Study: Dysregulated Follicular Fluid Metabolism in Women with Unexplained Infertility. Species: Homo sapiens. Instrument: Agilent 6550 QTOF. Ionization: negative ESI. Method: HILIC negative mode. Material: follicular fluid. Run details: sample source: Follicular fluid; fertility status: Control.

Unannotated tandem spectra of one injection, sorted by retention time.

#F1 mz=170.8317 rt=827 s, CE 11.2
104.9755 / 19.3 | 104.9939 / 100.0 |
105.9956 / 16.4 | 119.0045 / 18.5 |
120.9608 / 10.9 | 120.9874 / 23.7 |
134.8624 / 45.0 | 136.8622 / 59.4 |
142.9949 / 24.9 | 170.8283 / 73.6

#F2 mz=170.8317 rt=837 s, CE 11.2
100.9199 / 13.4 | 101.0073 / 12.5 |
102.9630 / 16.4 | 104.9812 / 27.9 |
104.9949 / 29.8 | 112.0414 / 24.7 |
120.9909 / 52.7 | 126.9224 / 24.1 |
129.0539 / 14.5 | 130.9471 / 7.7 |
134.8651 / 20.1 | 136.8619 / 14.5 |
145.0125 / 4.0 | 154.9256 / 11.1 |
170.8337 / 100.0

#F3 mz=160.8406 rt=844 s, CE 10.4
101.0109 / 10.6 | 117.0501 / 20.3 |
117.1050 / 12.2 | 118.0295 / 100.0 |
119.0118 / 4.6 | 119.0344 / 19.6 |
133.0170 / 55.5 | 145.8905 / 8.0

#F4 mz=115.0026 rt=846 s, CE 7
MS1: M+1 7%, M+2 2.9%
109.0823 / 100.0

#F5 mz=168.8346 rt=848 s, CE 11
104.9940 / 58.6 | 107.0082 / 41.7 |
120.9881 / 39.6 | 124.0143 / 37.4 |
125.0014 / 36.4 | 125.0258 / 65.4 |
126.0037 / 27.8 | 126.0289 / 31.6 |
132.8669 / 25.2 | 134.8652 / 41.8 |
136.8339 / 19.2 | 142.9884 / 19.6 |
165.1655 / 6.6 | 168.8349 / 100.0

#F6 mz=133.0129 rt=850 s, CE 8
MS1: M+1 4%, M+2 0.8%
114.9984 / 99.8 | 116.0004 / 29.9 |
118.8944 / 3.9 | 133.0115 / 100.0

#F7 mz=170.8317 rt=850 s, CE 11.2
101.0301 / 28.6 | 104.9827 / 21.0 |
104.9963 / 9.4 | 105.0611 / 4.3 |
106.0015 / 5.9 | 114.9859 / 17.1 |
115.0006 / 13.2 | 134.8648 / 28.2 |
136.8305 / 17.0 | 136.8619 / 11.1 |
136.9331 / 13.5 | 137.1146 / 4.7 |
142.9645 / 5.8 | 142.9946 / 13.8 |
146.0373 / 6.8 | 154.9447 / 14.2 |
155.9153 / 9.1 | 170.8312 / 100.0

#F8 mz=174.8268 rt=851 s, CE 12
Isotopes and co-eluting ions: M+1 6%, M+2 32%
101.0038 / 6.8 | 107.0081 / 7.0 |
119.0143 / 16.3 | 121.0276 / 60.4 |
128.9941 / 18.8 | 134.0559 / 8.5 |
134.9790 / 6.2 | 136.9125 / 7.1 |
136.9380 / 5.7 | 138.9303 / 49.1 |
139.9046 / 5.5 | 147.0201 / 15.2 |
148.0181 / 18.8 | 148.9691 / 9.5 |
156.9415 / 23.5 | 158.9210 / 15.4 |
159.8926 / 6.7 | 174.8284 / 100.0

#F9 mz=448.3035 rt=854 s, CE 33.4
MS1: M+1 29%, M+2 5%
106.9795 / 7.0 | 155.1078 / 6.9 |
169.0095 / 7.2 | 228.9894 / 6.6 |
237.0533 / 5.6 | 252.9549 / 5.2 |
258.1427 / 5.7 | 265.1832 / 6.8 |
284.9514 / 4.9 | 291.1468 / 5.3 |
293.2002 / 4.9 | 352.9182 / 5.7 |
386.2591 / 8.9 | 386.3091 / 11.2 |
387.2998 / 8.3 | 402.2359 / 6.3 |
404.3092 / 5.2 | 448.2980 / 100.0

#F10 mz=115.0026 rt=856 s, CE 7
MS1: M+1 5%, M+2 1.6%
115.0029 / 100.0

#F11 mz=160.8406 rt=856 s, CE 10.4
100.0403 / 21.9 | 117.0334 / 22.7 |
118.0261 / 45.4 | 120.0133 / 5.5 |
133.0236 / 21.3 | 134.9633 / 26.0 |
147.0268 / 21.9 | 160.8425 / 100.0

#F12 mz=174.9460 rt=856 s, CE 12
101.0148 / 62.3 | 103.0190 / 13.8 |
114.0184 / 73.4 | 116.9932 / 49.5 |
129.0382 / 42.4 | 132.0460 / 3.3 |
134.0609 / 100.0 | 135.0529 / 36.0 |
136.9341 / 68.9 | 138.9083 / 25.9 |
138.9272 / 70.3 | 154.9278 / 67.1 |
154.9473 / 27.0 | 156.9172 / 29.8 |
156.9468 / 40.4 | 158.9238 / 54.8

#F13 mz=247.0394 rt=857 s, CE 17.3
110.0412 / 69.4 | 117.0221 / 47.3 |
126.0648 / 54.4 | 132.0413 / 75.8 |
134.9864 / 41.7 | 140.9872 / 68.3 |
144.0458 / 58.3 | 153.0547 / 49.8 |
159.0176 / 75.0 | 174.9642 / 64.5 |
177.8550 / 64.2 | 178.9804 / 56.2 |
194.0242 / 58.7 | 196.9046 / 48.6 |
201.0306 / 70.4 | 207.0690 / 100.0 |
228.9314 / 86.6 | 232.8846 / 55.4

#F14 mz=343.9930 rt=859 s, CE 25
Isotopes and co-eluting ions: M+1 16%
118.0304 / 21.3 | 121.0268 / 38.8 |
137.9882 / 21.7 | 141.9564 / 26.8 |
142.9456 / 25.3 | 156.9480 / 21.6 |
183.9667 / 22.1 | 183.9954 / 48.7 |
184.9416 / 24.5 | 185.9487 / 40.8 |
200.9739 / 33.6 | 201.9767 / 25.0 |
211.0208 / 25.7 | 212.0235 / 94.6 |
226.9767 / 89.0 | 227.9823 / 100.0 |
256.0141 / 62.7 | 300.0053 / 50.0

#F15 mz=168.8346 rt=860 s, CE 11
104.9719 / 10.2 | 104.9936 / 9.8 |
106.0019 / 13.5 | 109.0529 / 15.4 |
125.0170 / 100.0 | 126.0293 / 32.1 |
127.0048 / 12.7 | 132.8589 / 15.7 |
134.8379 / 30.5 | 134.8636 / 91.2 |
136.8538 / 19.0 | 136.9238 / 54.0 |
138.9145 / 16.1 | 143.0159 / 27.0 |
144.0124 / 6.3 | 150.9468 / 22.0 |
152.0053 / 14.9

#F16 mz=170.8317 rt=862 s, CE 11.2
107.0442 / 12.1 | 115.9934 / 11.3 |
120.9876 / 14.2 | 130.0523 / 9.7 |
131.0664 / 11.1 | 134.8655 / 15.0 |
136.9335 / 54.4 | 138.9065 / 9.0 |
154.9467 / 62.4 | 155.0733 / 1.9 |
170.8323 / 100.0

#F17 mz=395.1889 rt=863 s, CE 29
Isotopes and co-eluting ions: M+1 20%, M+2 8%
111.0716 / 7.5 | 113.0124 / 11.1 |
122.0486 / 8.4 | 122.9758 / 8.7 |
126.0257 / 7.6 | 159.0024 / 10.6 |
167.0023 / 7.9 | 173.0306 / 8.1 |
177.0025 / 16.4 | 216.9898 / 8.3 |
237.8563 / 6.7 | 276.8714 / 9.3 |
299.2400 / 7.3 | 309.0302 / 7.9 |
331.0476 / 8.7 | 332.0304 / 8.2 |
339.0582 / 7.7 | 395.1859 / 100.0

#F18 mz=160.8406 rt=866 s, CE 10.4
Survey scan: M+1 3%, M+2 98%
117.0449 / 13.4 | 118.0286 / 11.8 |
119.0118 / 6.2 | 119.0498 / 7.8 |
135.0069 / 8.3 | 142.9803 / 6.9 |
142.9947 / 18.6 | 160.8414 / 100.0

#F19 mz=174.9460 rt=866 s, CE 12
101.0066 / 14.7 | 118.9947 / 13.9 |
119.0080 / 38.3 | 121.0078 / 57.9 |
131.9453 / 54.9 | 132.0302 / 30.2 |
134.0334 / 12.1 | 136.9109 / 25.5 |
136.9301 / 65.0 | 138.9201 / 100.0 |
140.9203 / 42.0 | 154.9273 / 53.9

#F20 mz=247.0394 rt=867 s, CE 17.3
110.9886 / 70.6 | 120.9914 / 67.5 |
125.0702 / 92.5 | 128.9938 / 50.6 |
129.0112 / 100.0 | 144.0340 / 48.3 |
146.0546 / 64.8 | 163.0342 / 59.0 |
174.9366 / 42.8 | 183.9713 / 37.4 |
193.0447 / 57.9 | 196.8821 / 44.0 |
196.9962 / 93.9 | 213.8896 / 58.3 |
226.9458 / 65.5 | 228.9001 / 54.1 |
228.9299 / 35.5

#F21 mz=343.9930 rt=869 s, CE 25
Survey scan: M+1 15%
112.9900 / 42.1 | 126.0507 / 27.9 |
150.0413 / 31.7 | 156.9560 / 28.4 |
168.9840 / 25.5 | 184.9408 / 46.6 |
185.9475 / 70.4 | 200.9723 / 95.3 |
212.0023 / 48.0 | 212.0237 / 100.0 |
226.9733 / 60.2 | 227.9572 / 44.3 |
227.9815 / 57.7 | 255.9718 / 48.2 |
256.0137 / 60.9 | 274.8810 / 53.5 |
292.8925 / 29.8 | 299.9891 / 31.2

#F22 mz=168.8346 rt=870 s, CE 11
110.9854 / 18.9 | 122.9329 / 10.4 |
125.0212 / 23.0 | 129.0099 / 22.7 |
132.8669 / 25.1 | 134.8597 / 100.0 |
136.9306 / 14.2 | 142.9572 / 9.0 |
142.9830 / 15.1 | 143.0529 / 4.9 |
150.9468 / 17.3 | 168.8311 / 25.7

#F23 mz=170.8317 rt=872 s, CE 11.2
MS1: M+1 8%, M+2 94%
114.9932 / 12.0 | 115.0380 / 3.8 |
118.9931 / 7.7 | 129.0190 / 4.4 |
130.0324 / 9.9 | 136.8375 / 20.0 |
136.8623 / 20.7 | 136.9347 / 100.0 |
136.9611 / 3.4 | 152.9966 / 3.4 |
154.9225 / 19.8 | 154.9471 / 28.1 |
169.1728 / 3.1

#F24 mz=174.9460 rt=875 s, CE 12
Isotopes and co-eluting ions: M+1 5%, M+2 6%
119.0080 / 47.0 | 119.8872 / 34.8 |
119.9907 / 42.6 | 128.9673 / 100.0 |
128.9964 / 81.6 | 132.0453 / 17.7 |
134.0586 / 50.6 | 136.9308 / 81.3 |
138.9335 / 78.9 | 139.9341 / 32.2 |
156.9293 / 32.9 | 157.9218 / 36.7 |
158.9298 / 35.6 | 174.9498 / 65.7

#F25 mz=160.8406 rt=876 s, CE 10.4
101.0248 / 17.4 | 119.0071 / 34.3 |
160.8414 / 100.0

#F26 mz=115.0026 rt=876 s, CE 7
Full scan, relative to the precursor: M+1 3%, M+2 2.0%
114.9185 / 51.7 | 115.0044 / 100.0

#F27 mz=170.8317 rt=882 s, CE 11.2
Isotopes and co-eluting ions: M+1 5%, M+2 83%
111.0074 / 5.8 | 122.8788 / 3.3 |
134.8650 / 9.4 | 136.8375 / 5.8 |
136.8600 / 6.5 | 136.9353 / 100.0 |
137.0697 / 5.0 | 137.9381 / 7.9 |
138.9191 / 6.6 | 154.9170 / 27.7 |
154.9397 / 44.5 | 156.9138 / 11.1 |
170.8311 / 55.3

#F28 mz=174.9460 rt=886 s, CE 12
101.0042 / 31.8 | 103.9932 / 5.8 |
105.0326 / 27.7 | 120.0140 / 17.4 |
131.0193 / 9.2 | 131.0476 / 25.7 |
134.9749 / 18.1 | 136.9351 / 100.0 |
138.9064 / 22.8 | 138.9314 / 21.9 |
138.9555 / 3.4 | 147.9967 / 30.1 |
148.0179 / 13.5 | 156.9214 / 16.5 |
159.8838 / 19.5 | 174.9469 / 26.7

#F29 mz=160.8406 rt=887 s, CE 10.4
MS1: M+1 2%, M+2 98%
103.0025 / 26.8 | 107.8851 / 27.6 |
118.0187 / 23.9 | 119.0346 / 14.6 |
160.8428 / 100.0

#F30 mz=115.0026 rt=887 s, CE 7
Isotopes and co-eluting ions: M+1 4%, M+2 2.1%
100.9270 / 51.7 | 101.9131 / 66.9 |
115.0045 / 100.0

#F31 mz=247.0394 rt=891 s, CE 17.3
129.0011 / 72.4 | 137.0743 / 78.2 |
140.0536 / 47.1 | 142.0492 / 52.2 |
156.9956 / 34.3 | 159.0222 / 100.0 |
161.0008 / 28.0 | 167.0111 / 64.3 |
169.9981 / 65.1 | 175.0303 / 35.8 |
178.0263 / 67.6 | 180.9082 / 67.2 |
192.1156 / 32.7 | 214.9081 / 67.7 |
228.9058 / 27.0 | 230.8886 / 37.6 |
230.9391 / 45.6 | 233.0334 / 32.9

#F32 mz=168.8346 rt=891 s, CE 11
103.0013 / 16.6 | 104.9870 / 26.0 |
110.9813 / 16.1 | 112.0071 / 20.9 |
114.0327 / 21.4 | 120.9914 / 15.1 |
125.0125 / 32.5 | 132.8445 / 15.8 |
132.8679 / 19.9 | 134.8406 / 8.7 |
134.8655 / 100.0 | 136.8638 / 34.4 |
136.9382 / 30.3 | 142.9946 / 9.7 |
143.0155 / 6.4 | 148.9866 / 10.2 |
168.8307 / 47.2

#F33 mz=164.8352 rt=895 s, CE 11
106.9646 / 14.9 | 108.0443 / 12.6 |
109.0179 / 5.1 | 119.0460 / 19.6 |
124.0148 / 10.6 | 124.0519 / 29.9 |
124.0749 / 1.9 | 129.8738 / 8.3 |
132.8642 / 20.7 | 146.0038 / 22.7 |
148.9933 / 8.4 | 164.8345 / 100.0

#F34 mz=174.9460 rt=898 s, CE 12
105.0187 / 47.2 | 132.0327 / 76.5 |
134.0463 / 21.0 | 134.9662 / 34.0 |
136.9187 / 100.0 | 136.9352 / 58.6 |
138.9348 / 91.5 | 139.9247 / 9.4 |
154.9299 / 61.9 | 154.9429 / 27.8 |
156.9002 / 18.6 | 156.9439 / 49.2 |
174.9459 / 40.7

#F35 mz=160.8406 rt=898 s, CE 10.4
118.0237 / 24.7 | 118.0431 / 24.7 |
127.8696 / 11.8 | 160.8388 / 100.0

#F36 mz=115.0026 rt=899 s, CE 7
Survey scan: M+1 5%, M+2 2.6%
114.9969 / 100.0

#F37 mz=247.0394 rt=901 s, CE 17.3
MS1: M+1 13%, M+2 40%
110.9821 / 37.9 | 120.9958 / 71.5 |
124.9608 / 64.6 | 125.0503 / 47.7 |
129.0213 / 100.0 | 130.9871 / 44.7 |
135.0431 / 58.3 | 144.0304 / 85.6 |
147.0029 / 48.8 | 149.1214 / 34.7 |
175.0471 / 69.1 | 185.9650 / 47.5 |
196.8559 / 60.8 | 196.9829 / 51.4 |
227.0132 / 85.3 | 228.9374 / 37.9 |
229.1218 / 44.0 | 230.8948 / 29.2

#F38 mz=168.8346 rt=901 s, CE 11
113.0047 / 17.5 | 113.0203 / 7.4 |
120.9890 / 9.4 | 125.0140 / 24.0 |
132.8694 / 16.4 | 134.8652 / 100.0 |
134.8893 / 5.2 | 136.8534 / 30.7 |
136.9229 / 27.1 | 136.9367 / 16.5 |
138.9186 / 8.3 | 141.0478 / 18.2 |
148.9823 / 19.7 | 154.9471 / 19.8 |
168.8354 / 58.9

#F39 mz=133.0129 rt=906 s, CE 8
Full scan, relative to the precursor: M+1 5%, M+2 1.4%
115.0041 / 100.0 | 115.9173 / 8.2 |
116.0033 / 9.8 | 117.9090 / 9.5 |
133.0151 / 79.4

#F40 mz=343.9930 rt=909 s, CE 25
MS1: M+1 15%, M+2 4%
109.9352 / 22.8 | 119.0148 / 21.0 |
141.9429 / 24.1 | 156.9718 / 40.7 |
166.0175 / 20.6 | 168.9677 / 39.6 |
168.9828 / 31.3 | 183.9937 / 30.4 |
185.9289 / 26.6 | 185.9445 / 23.5 |
200.9756 / 55.1 | 213.0083 / 24.6 |
226.9763 / 32.2 | 227.9843 / 100.0 |
256.0151 / 40.1 | 257.0112 / 23.2 |
299.9645 / 29.8 | 300.0075 / 60.6

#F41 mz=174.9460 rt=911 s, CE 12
103.0104 / 20.8 | 118.9947 / 16.5 |
119.0156 / 31.7 | 121.0245 / 22.2 |
128.9942 / 13.4 | 136.9230 / 31.0 |
138.9294 / 100.0 | 140.9302 / 29.3 |
148.0185 / 22.4 | 154.9429 / 10.3 |
156.9344 / 12.0 | 158.9339 / 69.3

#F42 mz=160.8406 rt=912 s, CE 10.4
102.0323 / 3.1 | 103.0296 / 6.6 |
117.0447 / 12.9 | 118.0358 / 33.9 |
133.0395 / 6.1 | 160.8416 / 100.0

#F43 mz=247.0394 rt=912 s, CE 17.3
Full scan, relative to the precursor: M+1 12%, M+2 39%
101.0254 / 64.1 | 105.0362 / 100.0 |
111.0289 / 35.8 | 116.9920 / 54.1 |
129.0019 / 99.0 | 130.0785 / 26.3 |
148.0037 / 94.1 | 148.9769 / 47.4 |
160.9864 / 55.2 | 165.0005 / 22.2 |
175.0333 / 66.3 | 178.0398 / 93.2 |
197.9008 / 46.3 | 204.0483 / 24.8 |
220.9424 / 62.5 | 230.9279 / 31.6 |
232.7689 / 36.9 | 232.9006 / 74.3

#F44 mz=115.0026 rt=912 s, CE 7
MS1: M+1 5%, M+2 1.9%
100.9219 / 83.2 | 115.0034 / 100.0

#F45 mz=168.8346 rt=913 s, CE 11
125.0233 / 32.5 | 126.0061 / 8.1 |
126.0229 / 28.6 | 134.8287 / 20.7 |
134.8628 / 64.1 | 136.8631 / 9.3 |
136.9164 / 10.0 | 136.9364 / 70.3 |
138.9309 / 6.4 | 142.0149 / 8.6 |
150.9511 / 21.3 | 151.0117 / 11.7 |
168.8363 / 100.0

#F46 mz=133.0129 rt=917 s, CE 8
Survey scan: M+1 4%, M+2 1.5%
100.9235 / 7.4 | 115.0019 / 100.0 |
133.0158 / 36.2

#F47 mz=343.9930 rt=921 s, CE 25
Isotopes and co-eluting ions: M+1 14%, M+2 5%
140.9526 / 38.9 | 141.9604 / 31.5 |
142.9660 / 32.1 | 156.9834 / 66.5 |
168.9831 / 53.0 | 183.9911 / 27.2 |
184.9317 / 28.3 | 186.9508 / 26.6 |
200.9456 / 26.9 | 200.9721 / 100.0 |
212.0211 / 71.8 | 226.9754 / 49.3 |
227.9823 / 47.7 | 253.0400 / 52.8 |
256.0047 / 53.3 | 256.0159 / 35.5 |
300.0059 / 48.9 | 301.0052 / 25.4

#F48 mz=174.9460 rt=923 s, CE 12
101.0049 / 85.1 | 102.9849 / 88.2 |
117.9889 / 48.8 | 119.0194 / 59.1 |
121.0113 / 59.0 | 136.9232 / 67.3 |
136.9401 / 76.8 | 137.9272 / 41.5 |
138.9218 / 100.0 | 154.9182 / 86.5 |
154.9396 / 77.7 | 155.9024 / 23.4 |
156.9368 / 42.7 | 158.9075 / 24.3 |
159.8926 / 39.5 | 174.9458 / 64.3

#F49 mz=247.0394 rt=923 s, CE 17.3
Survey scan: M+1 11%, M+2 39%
111.8670 / 26.3 | 113.0375 / 96.9 |
125.0659 / 30.5 | 129.0140 / 44.5 |
132.9900 / 59.0 | 138.0305 / 32.6 |
139.0540 / 54.6 | 154.9776 / 26.3 |
161.0040 / 10.1 | 169.0643 / 100.0 |
176.8948 / 59.3 | 191.0284 / 94.8 |
196.8738 / 57.0 | 196.8999 / 41.7 |
210.9700 / 91.8 | 219.0469 / 81.2 |
228.9320 / 89.4

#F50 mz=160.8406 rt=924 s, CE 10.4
105.0043 / 30.8 | 116.9958 / 14.4 |
118.0300 / 69.8 | 134.0253 / 10.0 |
160.8409 / 100.0

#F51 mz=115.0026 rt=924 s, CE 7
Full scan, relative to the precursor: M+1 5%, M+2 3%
114.9969 / 100.0

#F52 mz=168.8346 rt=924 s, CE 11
104.9719 / 5.5 | 112.9733 / 5.7 |
121.0029 / 9.9 | 123.0092 / 13.2 |
124.0046 / 7.6 | 125.0236 / 93.0 |
125.0462 / 6.1 | 132.8549 / 9.1 |
133.8641 / 5.3 | 134.8600 / 39.8 |
135.8707 / 6.4 | 136.8660 / 6.2 |
136.9291 / 44.3 | 142.9947 / 11.1 |
152.9813 / 15.6 | 154.9366 / 9.9 |
154.9473 / 10.7 | 168.8367 / 100.0

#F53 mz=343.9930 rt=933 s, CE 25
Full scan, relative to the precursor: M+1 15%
112.9561 / 22.4 | 121.0208 / 21.8 |
141.9507 / 26.7 | 156.9725 / 23.2 |
172.9769 / 22.6 | 183.9916 / 23.0 |
184.9341 / 39.0 | 185.9513 / 22.5 |
200.9703 / 32.3 | 212.0227 / 100.0 |
213.9645 / 25.8 | 226.9770 / 45.8 |
227.9835 / 73.2 | 253.0242 / 21.8 |
255.9772 / 24.0 | 256.0125 / 68.6 |
257.0137 / 49.3 | 300.0080 / 30.3

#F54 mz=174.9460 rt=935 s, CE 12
105.0327 / 41.4 | 115.9867 / 4.0 |
116.9965 / 13.6 | 119.0173 / 36.4 |
121.0270 / 16.9 | 132.9954 / 39.7 |
137.0128 / 61.2 | 137.0453 / 6.1 |
138.9233 / 41.4 | 139.9259 / 20.4 |
146.9815 / 27.9 | 148.0140 / 50.5 |
154.9462 / 100.0 | 156.9407 / 84.4 |
158.9342 / 18.6 | 159.8920 / 30.6 |
174.9494 / 87.8

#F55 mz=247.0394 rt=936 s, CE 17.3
118.9854 / 90.5 | 119.0052 / 37.5 |
120.9968 / 62.3 | 132.0410 / 67.6 |
134.0576 / 55.3 | 135.0309 / 39.1 |
152.9946 / 67.7 | 154.9299 / 64.7 |
160.0249 / 100.0 | 175.0285 / 51.0 |
198.9780 / 51.0 | 198.9966 / 54.4 |
214.8719 / 93.2 | 216.8724 / 36.3 |
221.0045 / 75.9 | 228.9100 / 51.2 |
230.9277 / 41.4 | 230.9698 / 41.2

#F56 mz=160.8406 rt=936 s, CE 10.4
118.0283 / 100.0 | 127.8617 / 30.9 |
128.0429 / 23.3 | 133.0367 / 31.4 |
145.0565 / 37.9

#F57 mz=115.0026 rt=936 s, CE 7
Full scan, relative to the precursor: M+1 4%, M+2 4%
100.9059 / 100.0 | 115.0023 / 34.3

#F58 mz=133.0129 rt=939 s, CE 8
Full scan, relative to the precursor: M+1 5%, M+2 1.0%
115.0031 / 100.0 | 115.9100 / 4.9 |
115.9886 / 20.1

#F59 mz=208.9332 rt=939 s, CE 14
118.9966 / 27.8 | 136.9213 / 47.7 |
136.9363 / 100.0 | 136.9656 / 44.0 |
139.0129 / 47.3 | 150.0285 / 39.4 |
151.9828 / 74.0 | 154.9428 / 99.4 |
155.9414 / 17.2 | 156.9431 / 34.5 |
160.9944 / 25.7 | 167.0160 / 40.7 |
175.0195 / 22.9 | 175.9482 / 13.3 |
178.8920 / 17.3 | 180.9469 / 18.5 |
190.9479 / 57.4 | 192.9644 / 39.0

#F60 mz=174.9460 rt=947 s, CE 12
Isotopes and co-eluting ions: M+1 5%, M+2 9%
115.0118 / 10.3 | 121.0029 / 33.1 |
128.9982 / 9.8 | 132.9732 / 14.0 |
134.9945 / 10.7 | 136.9284 / 82.0 |
137.9264 / 23.0 | 138.9109 / 67.2 |
138.9297 / 100.0 | 148.0179 / 26.6 |
149.0207 / 42.7 | 149.9460 / 11.2 |
154.9213 / 25.2 | 154.9429 / 24.0 |
156.9266 / 46.4 | 158.8947 / 22.3 |
158.9128 / 8.8 | 174.9460 / 84.4
